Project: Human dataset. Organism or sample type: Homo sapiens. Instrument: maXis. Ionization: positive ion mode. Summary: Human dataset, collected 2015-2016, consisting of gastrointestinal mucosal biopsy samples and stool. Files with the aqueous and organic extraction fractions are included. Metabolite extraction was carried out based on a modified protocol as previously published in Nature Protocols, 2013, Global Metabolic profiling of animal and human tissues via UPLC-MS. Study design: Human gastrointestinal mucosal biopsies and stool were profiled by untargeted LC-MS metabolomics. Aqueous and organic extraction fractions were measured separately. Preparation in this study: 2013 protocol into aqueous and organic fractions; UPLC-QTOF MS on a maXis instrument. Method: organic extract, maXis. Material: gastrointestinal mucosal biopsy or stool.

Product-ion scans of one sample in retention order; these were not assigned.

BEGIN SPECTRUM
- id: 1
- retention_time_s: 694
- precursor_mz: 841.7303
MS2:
(86.909 : 23)
(123.118 : 30)
(125.001 : 42)
(136.121 : 27)
(146.986 : 25)
(149.131 : 29)
(182.869 : 25)
(184.076 : 999)
(185.079 : 59)
(208.000 : 53)
(265.256 : 31)
(321.315 : 28)
(339.291 : 42)
(395.354 : 30)
(578.528 : 27)
(579.533 : 27)
(633.595 : 40)
(655.576 : 46)
(656.585 : 32)
(657.586 : 74)
(658.603 : 38)
(659.610 : 357)
(659.686 : 44)
(659.753 : 24)
(660.607 : 116)
(697.631 : 24)
(779.619 : 23)
(841.722 : 30)
END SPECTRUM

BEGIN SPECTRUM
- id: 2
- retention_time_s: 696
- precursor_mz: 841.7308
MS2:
(97.103 : 30)
(103.949 : 21)
(111.115 : 21)
(120.967 : 26)
(121.104 : 41)
(125.002 : 34)
(135.117 : 28)
(184.077 : 999)
(185.080 : 99)
(186.017 : 24)
(208.001 : 109)
(265.260 : 30)
(321.321 : 56)
(339.296 : 43)
(395.357 : 54)
(489.310 : 25)
(579.550 : 33)
(634.597 : 29)
(655.579 : 60)
(656.580 : 28)
(657.590 : 65)
(659.608 : 312)
(659.699 : 37)
(660.613 : 92)
(685.630 : 23)
(779.627 : 21)
(839.720 : 27)
(841.732 : 26)
END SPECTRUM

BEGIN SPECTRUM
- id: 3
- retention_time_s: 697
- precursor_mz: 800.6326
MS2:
(111.115 : 44)
(121.107 : 90)
(124.999 : 39)
(159.088 : 34)
(184.077 : 999)
(184.106 : 54)
(207.172 : 32)
(209.200 : 31)
(240.234 : 30)
(247.250 : 36)
(265.257 : 133)
(303.314 : 42)
(308.302 : 48)
(310.312 : 34)
(321.321 : 37)
(322.324 : 31)
(339.298 : 46)
(340.302 : 48)
(353.286 : 31)
(364.362 : 62)
(395.360 : 46)
(605.561 : 69)
(619.580 : 44)
(634.581 : 51)
(657.597 : 53)
(659.610 : 599)
(660.614 : 427)
(661.616 : 126)
END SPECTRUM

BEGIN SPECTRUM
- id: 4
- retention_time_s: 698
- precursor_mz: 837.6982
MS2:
(59.041 : 41)
(97.104 : 69)
(123.116 : 75)
(125.005 : 85)
(146.982 : 120)
(184.077 : 999)
(185.076 : 87)
(208.001 : 233)
(411.395 : 48)
(495.411 : 90)
(577.528 : 73)
(578.532 : 49)
(651.547 : 133)
(652.550 : 86)
(652.617 : 50)
(653.572 : 99)
(653.615 : 46)
(654.624 : 107)
(655.573 : 59)
(655.626 : 57)
(657.584 : 48)
(747.524 : 68)
(776.617 : 105)
(777.598 : 53)
(778.628 : 77)
(779.642 : 90)
(835.684 : 58)
(837.694 : 147)
END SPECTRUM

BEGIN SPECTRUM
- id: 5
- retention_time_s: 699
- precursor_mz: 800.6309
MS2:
(92.060 : 45)
(109.100 : 50)
(120.966 : 48)
(121.101 : 37)
(135.118 : 72)
(149.131 : 35)
(155.015 : 52)
(163.152 : 46)
(184.077 : 888)
(185.085 : 81)
(223.950 : 33)
(224.982 : 37)
(265.256 : 140)
(308.303 : 52)
(309.303 : 54)
(321.324 : 71)
(322.320 : 40)
(339.299 : 103)
(395.362 : 70)
(436.289 : 35)
(603.536 : 43)
(605.564 : 56)
(606.558 : 49)
(619.551 : 33)
(659.609 : 999)
(660.614 : 487)
(660.743 : 35)
(661.617 : 104)
END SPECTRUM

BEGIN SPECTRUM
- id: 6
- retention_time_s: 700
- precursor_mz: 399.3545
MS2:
(97.104 : 108)
(100.959 : 113)
(105.003 : 114)
(110.097 : 117)
(115.966 : 349)
(117.959 : 122)
(126.966 : 148)
(128.965 : 181)
(131.975 : 151)
(144.998 : 147)
(154.961 : 148)
(158.977 : 178)
(172.056 : 110)
(184.078 : 999)
(216.929 : 110)
(229.930 : 127)
(257.997 : 131)
(264.272 : 327)
(265.279 : 142)
(269.944 : 154)
(271.942 : 161)
(285.959 : 117)
(291.881 : 116)
(306.983 : 114)
(309.989 : 137)
(310.994 : 139)
(317.988 : 110)
(393.982 : 182)
END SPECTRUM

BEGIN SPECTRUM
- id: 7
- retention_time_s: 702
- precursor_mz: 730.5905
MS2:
(116.060 : 43)
(121.103 : 56)
(123.122 : 70)
(135.116 : 58)
(177.183 : 40)
(184.076 : 115)
(231.050 : 46)
(265.264 : 48)
(267.272 : 41)
(293.228 : 40)
(294.323 : 101)
(295.328 : 42)
(303.158 : 40)
(307.306 : 93)
(308.306 : 110)
(310.310 : 39)
(337.280 : 217)
(339.296 : 999)
(340.301 : 229)
(341.308 : 126)
(342.336 : 44)
(361.339 : 38)
(392.301 : 229)
(393.297 : 48)
(464.316 : 39)
(589.564 : 59)
(591.583 : 45)
(592.583 : 40)
END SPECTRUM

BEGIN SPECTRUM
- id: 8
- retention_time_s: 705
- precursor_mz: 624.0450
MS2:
(331.959 : 28)
(393.978 : 40)
(413.984 : 22)
(455.996 : 23)
(476.002 : 44)
(477.999 : 75)
(540.017 : 146)
(541.021 : 23)
(558.028 : 43)
(622.042 : 999)
(624.046 : 24)
END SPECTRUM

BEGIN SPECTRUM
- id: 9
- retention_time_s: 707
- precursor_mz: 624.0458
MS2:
(331.960 : 24)
(393.978 : 41)
(413.984 : 32)
(415.981 : 21)
(455.996 : 33)
(476.002 : 32)
(477.998 : 64)
(540.017 : 151)
(558.027 : 49)
(622.042 : 999)
(624.045 : 30)
END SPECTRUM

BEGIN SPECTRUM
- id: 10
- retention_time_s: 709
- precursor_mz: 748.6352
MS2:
(125.006 : 20)
(184.077 : 999)
(185.080 : 88)
(186.079 : 43)
(266.264 : 24)
(268.274 : 23)
(310.319 : 21)
(327.236 : 30)
(339.297 : 39)
(605.562 : 160)
(606.565 : 113)
(607.573 : 34)
(746.622 : 25)
(748.637 : 37)
END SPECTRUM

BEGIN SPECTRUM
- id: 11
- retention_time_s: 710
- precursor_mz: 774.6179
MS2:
(107.088 : 33)
(109.104 : 54)
(121.103 : 34)
(123.120 : 31)
(135.120 : 37)
(149.135 : 43)
(165.166 : 34)
(184.077 : 744)
(185.079 : 62)
(247.249 : 31)
(248.263 : 32)
(265.261 : 101)
(266.257 : 70)
(308.301 : 81)
(339.295 : 209)
(340.295 : 52)
(369.340 : 73)
(449.310 : 32)
(504.361 : 39)
(631.575 : 38)
(631.635 : 34)
(633.594 : 999)
(634.531 : 32)
(634.598 : 439)
(635.601 : 151)
(635.665 : 30)
(636.598 : 29)
(772.627 : 54)
END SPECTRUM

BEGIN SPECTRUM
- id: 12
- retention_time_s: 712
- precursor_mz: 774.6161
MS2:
(95.087 : 39)
(109.103 : 27)
(123.120 : 29)
(124.999 : 35)
(135.121 : 69)
(137.136 : 48)
(163.155 : 33)
(184.078 : 669)
(185.081 : 45)
(186.086 : 29)
(265.257 : 84)
(295.309 : 52)
(296.303 : 32)
(308.302 : 57)
(338.269 : 24)
(338.350 : 50)
(339.296 : 130)
(340.299 : 45)
(510.362 : 33)
(588.558 : 39)
(591.548 : 36)
(631.581 : 47)
(632.592 : 25)
(633.593 : 999)
(634.126 : 25)
(634.597 : 278)
(635.604 : 95)
(713.558 : 26)
END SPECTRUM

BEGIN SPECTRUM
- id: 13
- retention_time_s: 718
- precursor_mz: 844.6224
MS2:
(50.938 : 38)
(95.091 : 51)
(109.102 : 73)
(111.119 : 53)
(121.103 : 53)
(135.118 : 64)
(184.077 : 945)
(185.081 : 105)
(208.003 : 92)
(247.249 : 47)
(265.258 : 82)
(297.972 : 54)
(321.322 : 79)
(322.323 : 44)
(337.278 : 39)
(339.297 : 81)
(341.316 : 41)
(352.291 : 83)
(353.296 : 44)
(395.363 : 89)
(634.597 : 43)
(657.592 : 66)
(658.594 : 60)
(659.611 : 999)
(660.613 : 542)
(661.616 : 118)
(841.705 : 45)
(842.685 : 53)
END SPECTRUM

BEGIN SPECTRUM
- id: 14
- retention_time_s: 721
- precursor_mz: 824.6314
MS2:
(120.991 : 106)
(153.131 : 123)
(169.104 : 90)
(179.184 : 129)
(184.076 : 999)
(186.082 : 87)
(187.078 : 97)
(222.017 : 123)
(242.110 : 102)
(253.287 : 87)
(255.062 : 96)
(264.272 : 135)
(266.255 : 116)
(340.305 : 113)
(381.026 : 87)
(397.372 : 161)
(398.376 : 88)
(415.047 : 99)
(605.553 : 88)
(627.541 : 93)
(633.601 : 94)
(635.597 : 248)
(636.593 : 94)
(682.803 : 97)
(683.614 : 544)
(684.610 : 148)
(685.627 : 267)
(822.616 : 99)
END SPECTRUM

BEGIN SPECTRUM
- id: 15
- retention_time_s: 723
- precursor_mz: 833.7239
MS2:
(111.982 : 42)
(125.001 : 32)
(140.062 : 32)
(155.013 : 49)
(173.148 : 39)
(184.076 : 999)
(185.079 : 91)
(193.984 : 33)
(208.004 : 101)
(265.274 : 31)
(269.232 : 41)
(476.187 : 50)
(518.834 : 31)
(576.519 : 35)
(577.528 : 43)
(597.533 : 31)
(605.561 : 60)
(633.603 : 39)
(646.606 : 63)
(649.522 : 37)
(651.550 : 110)
(652.544 : 52)
(652.603 : 42)
(653.553 : 56)
(693.659 : 36)
(776.598 : 55)
(778.621 : 38)
(833.715 : 57)
END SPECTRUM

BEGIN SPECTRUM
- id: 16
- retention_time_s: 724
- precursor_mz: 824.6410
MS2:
(59.067 : 121)
(109.099 : 168)
(133.103 : 105)
(164.008 : 197)
(184.078 : 999)
(185.081 : 190)
(204.978 : 113)
(265.254 : 175)
(274.107 : 132)
(340.294 : 106)
(347.335 : 128)
(386.953 : 130)
(397.374 : 119)
(398.381 : 127)
(605.556 : 161)
(628.547 : 130)
(634.589 : 144)
(635.613 : 221)
(636.608 : 230)
(640.600 : 161)
(659.607 : 158)
(681.584 : 183)
(683.607 : 857)
(684.612 : 166)
(685.615 : 215)
(686.633 : 141)
(822.624 : 139)
(824.642 : 110)
END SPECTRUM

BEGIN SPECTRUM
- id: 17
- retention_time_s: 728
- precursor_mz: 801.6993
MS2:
(125.001 : 33)
(184.077 : 999)
(185.079 : 76)
(321.324 : 37)
(605.556 : 22)
(659.608 : 234)
(660.613 : 110)
(661.616 : 27)
(801.700 : 38)
END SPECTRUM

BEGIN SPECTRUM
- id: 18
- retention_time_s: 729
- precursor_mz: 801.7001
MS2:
(125.002 : 26)
(135.119 : 23)
(184.077 : 999)
(185.081 : 64)
(659.609 : 163)
(660.612 : 103)
(661.617 : 25)
END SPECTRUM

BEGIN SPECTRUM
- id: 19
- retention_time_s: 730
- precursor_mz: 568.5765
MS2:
(101.101 : 200)
(121.016 : 133)
(127.061 : 138)
(135.119 : 121)
(139.111 : 126)
(180.050 : 136)
(184.087 : 128)
(250.244 : 124)
(255.293 : 166)
(264.278 : 131)
(270.283 : 224)
(282.284 : 583)
(283.292 : 128)
(284.301 : 378)
(300.295 : 999)
(301.296 : 162)
(301.347 : 124)
(310.324 : 124)
(312.388 : 176)
(328.326 : 243)
(340.712 : 157)
(392.400 : 164)
(411.230 : 143)
(423.260 : 195)
(443.771 : 136)
(515.751 : 136)
(522.390 : 169)
(568.583 : 342)
END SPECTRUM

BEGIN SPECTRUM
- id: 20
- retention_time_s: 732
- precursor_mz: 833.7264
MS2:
(96.110 : 42)
(109.107 : 44)
(117.076 : 52)
(121.105 : 47)
(131.087 : 44)
(135.119 : 50)
(149.137 : 47)
(184.078 : 999)
(185.079 : 103)
(208.008 : 205)
(243.170 : 47)
(295.305 : 61)
(337.966 : 44)
(339.303 : 39)
(361.277 : 60)
(365.066 : 45)
(381.013 : 43)
(425.008 : 67)
(459.954 : 40)
(577.528 : 64)
(605.565 : 40)
(606.565 : 42)
(633.597 : 52)
(647.610 : 53)
(648.622 : 46)
(651.545 : 57)
(652.607 : 73)
(776.606 : 69)
END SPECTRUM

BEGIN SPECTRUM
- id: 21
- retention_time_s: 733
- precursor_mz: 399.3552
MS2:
(48.076 : 72)
(49.930 : 61)
(96.967 : 56)
(115.967 : 164)
(117.961 : 116)
(121.103 : 57)
(123.999 : 82)
(125.004 : 306)
(143.002 : 67)
(172.991 : 71)
(179.082 : 57)
(184.077 : 999)
(184.106 : 61)
(186.079 : 79)
(207.988 : 56)
(226.228 : 67)
(229.927 : 70)
(264.216 : 62)
(264.274 : 537)
(265.278 : 74)
(269.939 : 77)
(281.122 : 62)
(306.985 : 62)
(309.965 : 59)
(328.016 : 76)
(337.995 : 59)
(365.096 : 72)
(373.970 : 72)
END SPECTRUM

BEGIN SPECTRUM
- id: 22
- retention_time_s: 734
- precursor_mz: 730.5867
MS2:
(95.087 : 77)
(116.089 : 73)
(123.122 : 77)
(126.135 : 76)
(135.118 : 83)
(139.115 : 84)
(164.009 : 73)
(169.966 : 69)
(184.075 : 218)
(191.181 : 69)
(247.254 : 97)
(265.258 : 250)
(266.260 : 70)
(283.268 : 84)
(294.323 : 75)
(300.849 : 75)
(307.305 : 88)
(308.306 : 98)
(338.280 : 70)
(339.294 : 999)
(339.351 : 89)
(340.298 : 360)
(341.310 : 214)
(342.317 : 102)
(392.296 : 226)
(455.346 : 70)
(591.580 : 105)
(727.477 : 80)
END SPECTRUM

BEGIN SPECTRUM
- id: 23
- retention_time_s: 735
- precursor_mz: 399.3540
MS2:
(104.107 : 69)
(105.075 : 85)
(115.966 : 153)
(116.972 : 120)
(117.960 : 193)
(119.957 : 75)
(121.103 : 114)
(125.002 : 221)
(139.986 : 74)
(161.966 : 99)
(166.070 : 113)
(184.077 : 999)
(185.077 : 96)
(209.139 : 91)
(229.923 : 124)
(235.070 : 74)
(247.985 : 81)
(264.274 : 623)
(265.273 : 156)
(267.134 : 70)
(275.972 : 131)
(288.754 : 70)
(288.937 : 76)
(309.954 : 84)
(309.989 : 75)
(332.970 : 71)
(375.964 : 77)
(382.263 : 88)
END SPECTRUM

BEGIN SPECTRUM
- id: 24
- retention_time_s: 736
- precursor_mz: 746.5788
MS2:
(57.999 : 36)
(94.083 : 33)
(119.085 : 34)
(121.102 : 36)
(123.122 : 33)
(135.120 : 43)
(184.075 : 999)
(185.082 : 44)
(239.272 : 32)
(265.254 : 88)
(267.273 : 49)
(306.280 : 44)
(308.297 : 43)
(310.325 : 31)
(337.282 : 61)
(339.295 : 59)
(353.310 : 35)
(364.768 : 34)
(401.260 : 32)
(479.692 : 35)
(484.681 : 31)
(603.545 : 128)
(604.545 : 115)
(605.559 : 388)
(606.562 : 151)
(607.562 : 118)
(608.567 : 37)
(622.107 : 36)
END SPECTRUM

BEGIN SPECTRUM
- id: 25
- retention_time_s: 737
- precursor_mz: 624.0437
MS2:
(393.977 : 42)
(413.982 : 27)
(455.993 : 41)
(476.002 : 34)
(477.997 : 67)
(540.015 : 126)
(541.019 : 21)
(558.025 : 57)
(622.040 : 999)
(624.043 : 31)
END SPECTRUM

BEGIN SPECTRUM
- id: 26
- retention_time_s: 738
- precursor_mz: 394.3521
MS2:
(106.067 : 18)
(125.006 : 20)
(134.098 : 140)
(135.017 : 14)
(135.103 : 17)
(140.013 : 16)
(142.999 : 21)
(148.119 : 20)
(151.026 : 14)
(156.195 : 15)
(160.978 : 14)
(164.878 : 17)
(164.998 : 17)
(178.994 : 15)
(184.076 : 54)
(186.980 : 18)
(199.001 : 20)
(213.156 : 16)
(228.061 : 15)
(244.217 : 15)
(247.252 : 21)
(255.160 : 16)
(264.269 : 29)
(265.282 : 24)
(295.040 : 16)
(322.256 : 33)
(323.265 : 81)
(394.353 : 999)
END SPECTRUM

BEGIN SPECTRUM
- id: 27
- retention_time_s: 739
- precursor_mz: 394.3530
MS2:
(134.098 : 143)
(135.100 : 16)
(184.077 : 11)
(264.272 : 15)
(282.227 : 6)
(322.257 : 17)
(323.265 : 48)
(324.268 : 5)
(394.353 : 999)
END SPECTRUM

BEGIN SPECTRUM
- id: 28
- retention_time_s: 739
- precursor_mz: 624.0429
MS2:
(393.977 : 36)
(455.995 : 27)
(476.001 : 27)
(477.996 : 50)
(540.015 : 130)
(558.024 : 49)
(622.040 : 999)
(624.043 : 22)
END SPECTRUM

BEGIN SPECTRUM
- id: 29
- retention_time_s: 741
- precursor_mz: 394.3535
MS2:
(106.066 : 10)
(119.072 : 6)
(133.091 : 7)
(133.966 : 5)
(134.099 : 170)
(135.100 : 20)
(148.116 : 6)
(184.075 : 8)
(210.129 : 7)
(282.228 : 5)
(322.258 : 39)
(322.307 : 7)
(323.264 : 39)
(323.306 : 6)
(324.272 : 12)
(394.353 : 999)
END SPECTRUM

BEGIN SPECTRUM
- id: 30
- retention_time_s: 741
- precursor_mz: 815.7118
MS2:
(97.102 : 24)
(123.121 : 27)
(163.151 : 21)
(184.076 : 999)
(185.080 : 69)
(203.182 : 20)
(208.002 : 123)
(265.259 : 30)
(369.339 : 25)
(605.552 : 31)
(627.541 : 29)
(629.564 : 38)
(630.573 : 38)
(631.574 : 41)
(633.592 : 260)
(634.593 : 88)
(673.622 : 35)
(815.714 : 21)
END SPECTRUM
